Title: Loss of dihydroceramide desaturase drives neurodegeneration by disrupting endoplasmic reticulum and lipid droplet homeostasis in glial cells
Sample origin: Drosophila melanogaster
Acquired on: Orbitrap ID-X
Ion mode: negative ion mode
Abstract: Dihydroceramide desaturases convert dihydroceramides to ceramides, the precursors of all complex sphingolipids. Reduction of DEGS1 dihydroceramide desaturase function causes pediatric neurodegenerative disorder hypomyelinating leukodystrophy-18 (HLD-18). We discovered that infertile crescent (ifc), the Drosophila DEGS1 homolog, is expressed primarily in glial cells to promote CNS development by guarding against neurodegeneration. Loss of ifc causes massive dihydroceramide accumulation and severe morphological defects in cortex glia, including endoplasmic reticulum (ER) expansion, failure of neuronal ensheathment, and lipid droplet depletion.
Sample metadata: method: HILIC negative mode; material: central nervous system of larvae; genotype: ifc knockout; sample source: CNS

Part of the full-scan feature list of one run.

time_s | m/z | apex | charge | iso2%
356 | 136.051 | 5.6e3 | - | -
356 | 162.067 | 1.8e3 | - | -
358 | 117.018 | 1.5e4 | 1 | -
358 | 323.098 | 1.1e4 | - | -
358 | 174.957 | 6.2e3 | - | -
358 | 142.051 | 5.0e3 | - | -
358 | 112.040 | 3.3e3 | - | -
358 | 111.056 | 3.2e3 | - | -
358 | 123.056 | 3.1e3 | - | -
358 | 261.073 | 2.7e3 | - | -
358 | 155.036 | 2.1e3 | - | -
358 | 165.030 | 2.1e3 | - | -
358 | 100.023 | 1.8e3 | - | -
358 | 147.056 | 1.8e3 | - | -
360 | 110.072 | 2.4e4 | 1 | -
360 | 130.087 | 2.1e4 | - | -
360 | 137.036 | 1.2e4 | - | -
360 | 93.045 | 1.1e4 | - | -
360 | 309.132 | 9.7e3 | - | -
360 | 118.041 | 8.9e3 | - | -
360 | 217.058 | 6.5e3 | - | -
360 | 365.150 | 5.4e3 | - | -
360 | 664.120 | 5.4e3 | - | -
360 | 105.936 | 5.0e3 | - | -
360 | 110.071 | 4.1e3 | - | -
360 | 129.056 | 3.5e3 | - | -
360 | 136.040 | 3.1e3 | - | -
360 | 158.036 | 2.9e3 | - | -
360 | 99.009 | 2.1e3 | - | -
360 | 122.025 | 1.9e3 | - | -
360 | 216.037 | 1.9e3 | - | -
360 | 115.076 | 1.8e3 | - | -
362 | 331.114 | 2.0e4 | - | -
362 | 365.052 | 1.0e4 | - | -
362 | 73.029 | 4.8e3 | - | -
362 | 367.047 | 3.7e3 | - | -
362 | 81.046 | 3.5e3 | - | -
362 | 164.072 | 3.4e3 | - | -
362 | 171.006 | 2.9e3 | - | -
362 | 239.040 | 2.9e3 | - | -
363 | 154.059 | 1.6e4 | - | -
363 | 351.092 | 7.3e3 | - | -
363 | 129.019 | 3.4e3 | - | -
363 | 325.185 | 2.2e3 | - | -
365 | 196.023 | 8.6e3 | - | -
365 | 371.071 | 3.8e3 | - | -
365 | 87.045 | 3.6e3 | - | -
365 | 94.030 | 2.9e3 | - | -
365 | 105.046 | 2.4e3 | - | -
365 | 135.056 | 1.9e3 | - | -
367 | 114.020 | 1.2e4 | - | -
367 | 175.042 | 8.1e3 | - | -
367 | 112.040 | 5.2e3 | - | -
367 | 130.049 | 4.8e3 | - | -
367 | 115.003 | 3.2e3 | - | -
367 | 156.030 | 2.7e3 | - | -
369 | 131.035 | 4.5e3 | - | -
369 | 309.082 | 4.3e3 | - | -
369 | 120.056 | 3.4e3 | - | -
371 | 131.044 | 1.6e4 | - | -
373 | 131.045 | 1.8e4 | - | -
373 | 92.022 | 5.6e3 | - | -
373 | 167.044 | 5.0e3 | - | -
375 | 171.005 | 2.4e4 | - | -
375 | 516.158 | 2.2e4 | 1 | -
375 | 127.051 | 1.8e4 | - | -
376 | 178.051 | 2.4e4 | - | -
376 | 76.970 | 2.0e4 | - | -
376 | 145.060 | 1.9e4 | - | -
376 | 293.176 | 1.6e4 | - | -
376 | 172.958 | 1.4e4 | - | -
376 | 253.218 | 1.3e4 | - | -
376 | 815.280 | 1.3e4 | - | -
376 | 283.259 | 1.2e4 | - | -
376 | 121.029 | 1.0e4 | - | -
376 | 125.900 | 1.0e4 | - | -
376 | 838.295 | 9.9e3 | - | -
376 | 112.052 | 9.7e3 | - | -
376 | 157.123 | 8.8e3 | - | -
376 | 111.020 | 8.8e3 | - | -
376 | 138.031 | 8.3e3 | - | -
376 | 297.244 | 7.4e3 | - | -
376 | 112.984 | 7.1e3 | - | -
376 | 194.868 | 6.7e3 | - | -
376 | 96.009 | 6.7e3 | - | -
376 | 110.025 | 6.6e3 | - | -
376 | 109.041 | 6.5e3 | - | -
376 | 91.029 | 6.2e3 | - | -
376 | 325.184 | 5.9e3 | - | -
376 | 184.051 | 5.8e3 | - | -
376 | 155.046 | 5.3e3 | - | -
376 | 136.040 | 5.3e3 | - | -
376 | 143.108 | 5.2e3 | - | -
376 | 214.833 | 5.2e3 | - | -
376 | 98.024 | 5.1e3 | - | -
376 | 269.212 | 5.1e3 | - | -
376 | 161.045 | 5.1e3 | - | -
376 | 311.169 | 4.9e3 | - | -
376 | 112.040 | 4.7e3 | - | -
376 | 129.056 | 4.7e3 | - | -
376 | 239.140 | 4.6e3 | - | -
376 | 143.036 | 4.6e3 | - | -
376 | 87.008 | 4.4e3 | - | -
376 | 232.924 | 4.2e3 | - | -
376 | 212.835 | 4.2e3 | - | -
376 | 165.030 | 3.8e3 | - | -
376 | 124.040 | 3.7e3 | - | -
376 | 151.051 | 3.6e3 | - | -
376 | 143.071 | 3.6e3 | - | -
376 | 157.087 | 3.5e3 | - | -
376 | 136.077 | 3.4e3 | - | -
376 | 267.233 | 3.3e3 | - | -
376 | 160.015 | 3.3e3 | - | -
376 | 122.024 | 3.1e3 | - | -
376 | 119.034 | 2.8e3 | - | -
376 | 72.993 | 2.7e3 | - | -
376 | 186.113 | 2.4e3 | - | -
378 | 401.130 | 2.3e4 | - | -
378 | 705.207 | 2.1e4 | 1 | -
378 | 75.915 | 1.8e4 | - | -
378 | 75.914 | 1.7e4 | - | -
378 | 148.040 | 1.6e4 | - | -
378 | 855.240 | 1.5e4 | - | -
378 | 141.021 | 1.5e4 | - | -
378 | 80.965 | 1.4e4 | - | -
378 | 82.030 | 1.4e4 | - | -
378 | 126.903 | 1.3e4 | - | -
378 | 100.986 | 1.2e4 | - | -
378 | 227.202 | 1.2e4 | - | -
378 | 96.977 | 1.1e4 | - | -
378 | 746.222 | 1.0e4 | - | -
378 | 719.202 | 1.0e4 | - | -
378 | 135.045 | 9.7e3 | - | -
378 | 441.136 | 9.4e3 | - | -
378 | 105.936 | 8.7e3 | - | -
378 | 101.024 | 8.5e3 | - | -
378 | 164.072 | 8.1e3 | - | -
378 | 465.137 | 8.0e3 | - | -
378 | 158.036 | 7.3e3 | - | -
378 | 156.946 | 7.2e3 | - | -
378 | 142.041 | 7.0e3 | - | -
378 | 199.170 | 6.4e3 | - | -
378 | 162.982 | 6.0e3 | - | -
378 | 171.102 | 5.7e3 | - | -
378 | 132.056 | 5.6e3 | - | -
378 | 133.041 | 5.5e3 | - | -
378 | 120.057 | 5.5e3 | - | -
378 | 168.050 | 5.2e3 | - | -
378 | 162.031 | 5.2e3 | - | -
378 | 96.976 | 5.0e3 | - | -
378 | 101.061 | 4.8e3 | - | -
378 | 84.009 | 4.5e3 | - | -
378 | 100.040 | 4.5e3 | - | -
378 | 108.045 | 4.5e3 | - | -
378 | 107.934 | 4.4e3 | - | -
378 | 187.097 | 4.3e3 | - | -
378 | 498.158 | 4.3e3 | - | -
378 | 74.991 | 4.2e3 | - | -
378 | 127.897 | 4.2e3 | - | -
378 | 76.026 | 4.2e3 | - | -
378 | 153.030 | 4.0e3 | - | -
378 | 122.036 | 3.8e3 | - | -
378 | 111.056 | 3.8e3 | - | -
378 | 115.051 | 3.7e3 | - | -
378 | 123.020 | 3.7e3 | - | -
378 | 145.050 | 3.6e3 | - | -
378 | 105.046 | 3.6e3 | - | -
378 | 196.867 | 3.5e3 | - | -
378 | 185.082 | 3.4e3 | - | -
378 | 145.040 | 3.3e3 | - | -
378 | 97.029 | 3.2e3 | - | -
378 | 183.067 | 3.2e3 | - | -
378 | 127.040 | 3.2e3 | - | -
378 | 134.036 | 3.1e3 | - | -
378 | 99.045 | 2.9e3 | - | -
378 | 144.030 | 2.8e3 | - | -
378 | 167.036 | 2.6e3 | - | -
378 | 107.050 | 2.5e3 | - | -
378 | 178.942 | 2.4e3 | - | -
378 | 109.941 | 2.3e3 | - | -
380 | 89.024 | 2.2e4 | - | -
380 | 159.031 | 1.2e4 | - | -
380 | 341.089 | 1.1e4 | - | -
380 | 95.025 | 1.0e4 | - | -
380 | 237.125 | 8.8e3 | - | -
380 | 439.086 | 7.9e3 | - | -
380 | 279.233 | 7.4e3 | - | -
380 | 91.040 | 7.3e3 | - | -
380 | 390.102 | 6.7e3 | - | -
380 | 552.197 | 6.5e3 | - | -
380 | 144.020 | 6.0e3 | - | -
380 | 367.105 | 5.8e3 | - | -
380 | 77.014 | 5.7e3 | - | -
380 | 102.055 | 5.6e3 | - | -
380 | 123.900 | 5.2e3 | - | -
380 | 113.024 | 5.2e3 | - | -
380 | 94.030 | 5.1e3 | - | -
380 | 119.024 | 5.1e3 | - | -
380 | 139.051 | 4.9e3 | - | -
380 | 459.045 | 4.8e3 | - | -
